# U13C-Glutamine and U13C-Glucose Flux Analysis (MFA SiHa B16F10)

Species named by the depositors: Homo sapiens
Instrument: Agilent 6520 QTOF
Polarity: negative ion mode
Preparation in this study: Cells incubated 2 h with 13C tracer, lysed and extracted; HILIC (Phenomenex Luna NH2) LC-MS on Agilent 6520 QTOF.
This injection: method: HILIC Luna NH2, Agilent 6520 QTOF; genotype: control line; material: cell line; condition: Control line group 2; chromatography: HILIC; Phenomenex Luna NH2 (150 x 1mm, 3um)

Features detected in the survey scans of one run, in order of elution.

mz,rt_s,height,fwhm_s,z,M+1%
399.115,214,2.5e3,64,-,-
85.030,214,1.9e3,79,-,-
245.043,214,1.7e3,25,-,-
642.484,214,1.4e3,28,1,58
308.189,214,1.4e3,19,-,-
678.479,214,1.2e3,19,-,-
693.473,215,3.0e3,18,-,-
746.507,215,2.8e3,23,-,-
92.122,215,1.4e3,28,-,-
231.077,215,1.2e3,19,-,-
177.043,215,1.2e3,45,-,-
329.247,216,3.2e3,18,-,-
151.060,216,3.1e3,63,-,-
283.097,216,2.3e3,11,-,-
201.023,216,2.3e3,11,-,-
726.514,216,1.9e3,42,-,-
507.298,216,1.6e3,17,-,-
734.520,216,1.5e3,30,-,-
232.925,216,1.4e3,10,-,-
344.139,216,1.2e3,21,-,-
466.320,216,1.2e3,4,-,-
515.326,217,2.6e3,19,-,-
677.475,217,2.5e3,20,-,-
791.551,217,2.0e3,49,-,-
788.551,217,1.5e3,27,-,-
739.526,218,2.6e3,26,1,49
380.252,218,1.6e3,5,-,-
718.485,218,1.4e3,27,-,-
502.296,219,2.7e3,19,-,-
679.493,219,2.5e3,18,-,-
245.094,219,2.2e3,35,-,-
560.212,219,1.8e3,54,-,-
464.326,219,1.6e3,19,-,-
186.086,219,1.5e3,15,-,-
703.497,219,1.3e3,21,-,-
679.488,220,2.7e3,25,-,-
120.041,220,1.7e3,38,-,-
507.304,220,1.4e3,8,-,-
230.997,221,3.0e3,15,-,-
733.511,221,2.5e3,21,-,-
489.314,221,1.6e3,17,1,40
281.111,222,1.5e3,19,-,-
707.488,222,1.3e3,16,-,-
277.215,222,1.2e3,9,-,-
457.308,223,1.9e3,15,-,-
398.122,223,1.3e3,26,-,-
465.315,224,3.1e3,24,-,-
461.304,224,2.1e3,18,1,31
495.346,224,1.8e3,21,-,-
487.298,224,1.5e3,19,-,-
680.491,224,1.5e3,19,-,-
311.288,224,1.4e3,14,-,-
272.100,224,1.2e3,30,-,-
303.232,225,3.3e3,18,1,26
486.287,225,1.2e3,6,-,-
301.216,226,2.7e3,16,-,-
838.561,226,2.5e3,31,-,-
271.228,226,2.3e3,22,-,-
471.352,226,1.9e3,16,-,-
744.507,226,1.6e3,25,-,-
420.150,226,1.4e3,38,-,-
466.326,226,1.4e3,13,-,-
259.245,227,3.1e3,19,-,-
267.235,227,3.1e3,19,-,-
214.096,227,2.6e3,54,-,-
242.077,227,1.8e3,21,-,-
443.323,227,1.6e3,16,-,-
725.512,228,2.9e3,48,-,-
263.259,228,2.8e3,18,1,20
71.015,228,2.3e3,64,-,-
199.078,228,1.4e3,48,-,-
399.217,228,1.2e3,19,-,-
370.128,229,1.6e3,8,-,-
767.565,229,1.4e3,11,-,-
429.081,229,1.2e3,17,-,-
780.559,230,2.7e3,32,-,-
841.567,230,2.4e3,33,1,57
834.660,230,1.9e3,27,1,52
728.523,230,1.7e3,46,-,-
265.266,230,1.6e3,20,-,-
840.565,230,1.5e3,15,-,-
277.218,230,1.5e3,22,-,-
351.127,230,1.3e3,18,-,-
912.640,230,1.3e3,13,-,-
261.252,231,3.3e3,17,-,-
765.563,231,2.7e3,12,-,-
254.220,231,2.5e3,22,-,-
737.506,231,2.5e3,23,-,-
343.166,231,1.6e3,6,-,-
691.496,231,1.4e3,24,-,-
319.179,231,1.3e3,11,-,-
707.503,231,1.2e3,7,-,-
419.153,231,1.2e3,40,-,-
440.311,232,2.2e3,20,-,-
245.097,232,2.0e3,6,-,-
356.178,232,2.0e3,15,-,-
730.531,232,1.2e3,26,-,-
853.569,232,1.2e3,26,1,68
439.300,233,3.1e3,19,-,-
251.201,233,2.3e3,18,-,-
